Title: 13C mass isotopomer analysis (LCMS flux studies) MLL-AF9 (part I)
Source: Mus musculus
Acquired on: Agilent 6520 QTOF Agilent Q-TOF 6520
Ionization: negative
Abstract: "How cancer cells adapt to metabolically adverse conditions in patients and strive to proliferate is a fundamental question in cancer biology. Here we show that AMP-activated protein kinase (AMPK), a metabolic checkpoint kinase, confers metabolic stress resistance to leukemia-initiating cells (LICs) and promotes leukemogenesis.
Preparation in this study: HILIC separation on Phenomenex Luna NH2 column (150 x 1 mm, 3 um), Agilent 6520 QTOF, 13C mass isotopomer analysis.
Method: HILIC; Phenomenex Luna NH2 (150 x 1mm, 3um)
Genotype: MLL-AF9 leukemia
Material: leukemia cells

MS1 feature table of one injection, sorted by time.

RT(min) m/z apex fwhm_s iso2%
3.24 406.250 3.0e3 10 -
3.24 443.319 2.2e3 6 -
3.24 372.265 1.5e3 12 -
3.24 230.984 1.3e3 74 -
3.26 750.488 3.8e3 30 -
3.26 733.538 3.2e3 25 -
3.26 297.271 2.6e3 5 -
3.26 544.375 2.5e3 19 -
3.26 588.471 2.0e3 22 -
3.26 767.484 1.8e3 6 -
3.26 371.284 1.8e3 17 -
3.26 261.057 1.6e3 28 -
3.26 807.528 1.4e3 40 -
3.26 388.825 1.4e3 32 -
3.26 326.278 1.3e3 11 -
3.28 710.506 2.5e3 10 -
3.28 368.252 2.5e3 27 -
3.28 342.244 2.0e3 12 -
3.28 367.355 1.7e3 14 -
3.28 295.262 1.5e3 9 -
3.29 325.280 4.5e3 7 -
3.29 335.293 2.8e3 13 -
3.29 353.306 2.6e3 18 -
3.29 443.324 2.4e3 14 -
3.29 756.516 2.2e3 43 -
3.29 839.536 2.0e3 14 -
3.29 518.357 2.0e3 21 -
3.29 300.261 2.0e3 15 -
3.29 619.445 1.4e3 27 -
3.29 444.321 1.3e3 16 -
3.29 343.243 1.3e3 5 -
3.29 726.528 1.2e3 37 -
3.29 378.225 1.2e3 6 -
3.31 711.502 2.5e3 13 -
3.31 752.520 2.4e3 18 -
3.31 846.565 1.5e3 8 -
3.31 369.297 1.3e3 7 -
3.31 408.351 1.3e3 12 -
3.31 416.288 1.2e3 12 -
3.31 536.361 1.2e3 10 -
3.33 709.503 4.6e3 29 -
3.33 121.029 4.0e3 19 -
3.33 381.338 3.1e3 12 -
3.33 339.207 3.0e3 15 -
3.33 134.047 2.5e3 23 -
3.33 397.301 2.0e3 8 -
3.33 722.498 1.6e3 26 -
3.33 713.183 1.5e3 14 -
3.33 211.080 1.4e3 8 -
3.34 759.558 4.1e3 14 -
3.34 271.226 2.6e3 17 -
3.34 377.236 2.1e3 13 -
3.34 445.338 1.7e3 18 -
3.34 775.532 1.7e3 38 -
3.34 724.482 1.5e3 29 -
3.34 804.517 1.3e3 38 -
3.34 723.492 1.2e3 7 -
3.36 693.468 3.2e3 20 -
3.36 465.325 3.1e3 14 -
3.36 341.219 2.8e3 14 -
3.36 705.993 2.2e3 9 -
3.36 840.526 1.6e3 6 -
3.36 569.368 1.6e3 14 -
3.36 395.092 1.5e3 46 -
3.36 390.298 1.3e3 21 -
3.38 365.259 5.6e3 15 -
3.38 256.058 4.6e3 76 -
3.38 407.350 3.3e3 16 -
3.38 871.689 2.6e3 37 -
3.38 280.049 2.5e3 12 -
3.38 751.496 2.1e3 31 -
3.38 776.521 1.6e3 40 -
3.38 803.463 1.6e3 13 -
3.38 368.248 1.5e3 6 -
3.38 398.306 1.5e3 14 -
3.39 337.310 5.4e3 17 -
3.39 383.351 4.7e3 17 -
3.39 847.642 4.6e3 20 53
3.39 689.430 4.6e3 15 -
3.39 397.298 2.2e3 16 -
3.39 752.530 2.0e3 14 -
3.39 301.218 1.8e3 19 -
3.39 862.572 1.5e3 33 -
3.39 439.295 1.3e3 5 -
3.41 691.453 3.8e3 19 -
3.41 512.333 2.6e3 13 -
3.41 718.482 2.4e3 21 -
3.41 760.549 2.2e3 17 -
3.41 409.271 2.0e3 17 43
3.41 257.141 2.0e3 22 -
3.41 889.540 1.2e3 13 -
3.43 744.537 3.5e3 26 -
3.43 386.272 2.5e3 17 -
3.43 687.415 1.8e3 20 -
3.43 409.364 1.8e3 13 -
3.43 199.168 1.6e3 42 -
3.43 317.222 1.5e3 20 -
3.43 388.828 1.5e3 11 -
3.43 320.242 1.4e3 14 -
3.43 277.215 1.3e3 12 -
3.44 267.232 3.3e3 15 -
3.44 321.236 2.4e3 12 -
3.44 369.247 1.9e3 5 -
3.44 665.440 1.5e3 20 -
3.44 829.477 1.3e3 22 -
3.46 337.233 2.7e3 41 -
3.46 258.920 2.2e3 27 -
3.46 872.686 1.5e3 60 -
3.48 775.526 1.6e3 8 -
3.48 494.345 1.5e3 9 -
3.49 259.244 2.7e3 16 -
3.49 388.821 2.0e3 52 -
3.49 345.090 1.8e3 20 -
3.49 518.352 1.3e3 14 -
3.49 313.191 1.3e3 12 -
3.51 297.242 5.5e3 38 -
3.51 195.138 3.4e3 18 -
3.51 888.556 2.1e3 38 -
3.51 261.250 2.0e3 14 -
3.51 663.474 1.3e3 14 -
3.51 617.488 1.3e3 19 -
3.51 326.036 1.3e3 26 -
3.51 541.342 1.2e3 17 -
3.53 278.054 5.3e3 40 -
3.53 403.310 3.5e3 22 -
3.53 258.061 2.2e3 14 -
3.53 369.242 1.9e3 13 -
3.53 390.825 1.7e3 60 -
3.53 710.531 1.5e3 10 -
3.53 321.237 1.4e3 25 -
3.53 617.481 1.2e3 14 -
3.54 759.541 4.0e3 6 -
3.54 661.397 3.5e3 18 -
3.54 742.500 2.4e3 25 -
3.54 662.443 2.3e3 12 -
3.54 705.989 2.3e3 8 -
3.54 824.552 2.3e3 22 -
3.54 427.325 1.6e3 19 -
3.54 409.371 1.4e3 9 -
3.54 368.247 1.4e3 20 -
3.56 490.320 2.2e3 16 -
3.56 424.790 1.4e3 44 -
3.56 261.055 1.4e3 27 -
3.56 411.378 1.2e3 11 -
3.56 889.569 1.2e3 22 -
3.58 741.486 5.7e3 22 -
3.58 732.514 3.2e3 47 -
3.58 733.520 3.1e3 17 -
3.58 441.274 1.9e3 12 -
3.58 656.558 1.3e3 51 -
3.59 512.312 3.5e3 8 -
3.59 796.497 3.2e3 12 -
3.59 391.354 2.5e3 16 -
3.59 447.135 1.8e3 20 -
3.59 655.560 1.4e3 40 -
3.59 245.044 1.4e3 20 -
3.61 759.531 4.1e3 17 -
3.61 688.489 3.9e3 20 -
3.61 557.286 1.7e3 19 -
3.61 723.509 1.4e3 55 -
3.61 199.131 1.3e3 10 -
3.61 785.534 1.3e3 41 -
3.61 658.430 1.2e3 10 -
3.61 275.053 1.2e3 26 -
3.61 808.557 1.2e3 20 -
3.63 353.048 4.8e3 18 -
3.63 556.277 2.4e3 19 -
3.63 152.036 1.3e3 25 -
3.64 823.545 4.8e3 25 -
3.64 531.276 1.7e3 17 -
3.64 533.288 1.7e3 20 -
3.64 386.820 1.4e3 32 -
3.64 862.590 1.4e3 8 -
3.66 321.074 2.5e3 42 -
3.66 340.329 2.4e3 24 -
3.66 824.532 2.4e3 16 -
3.66 445.132 1.9e3 57 -
3.66 422.791 1.3e3 67 -
3.66 817.519 1.2e3 21 -
3.68 463.350 3.5e3 53 -
3.69 814.541 5.5e3 78 -
3.69 838.551 4.3e3 43 -
3.69 864.538 3.8e3 27 58
3.69 815.525 3.0e3 15 -
3.69 218.042 1.6e3 62 -
3.69 239.198 1.3e3 16 -
3.71 323.187 1.2e3 13 -
3.73 758.532 3.6e3 39 -
3.73 223.133 2.8e3 17 -
3.73 280.050 1.8e3 12 -
3.73 411.382 1.3e3 16 -
3.73 323.072 1.2e3 32 -
3.74 269.140 1.9e3 25 -
3.74 236.178 1.7e3 9 -
3.74 369.237 1.5e3 11 -
3.74 297.153 1.4e3 5 -
3.74 321.230 1.2e3 11 -
3.76 658.437 1.2e3 14 -
3.79 241.144 3.4e3 14 -
3.79 319.226 3.1e3 17 -
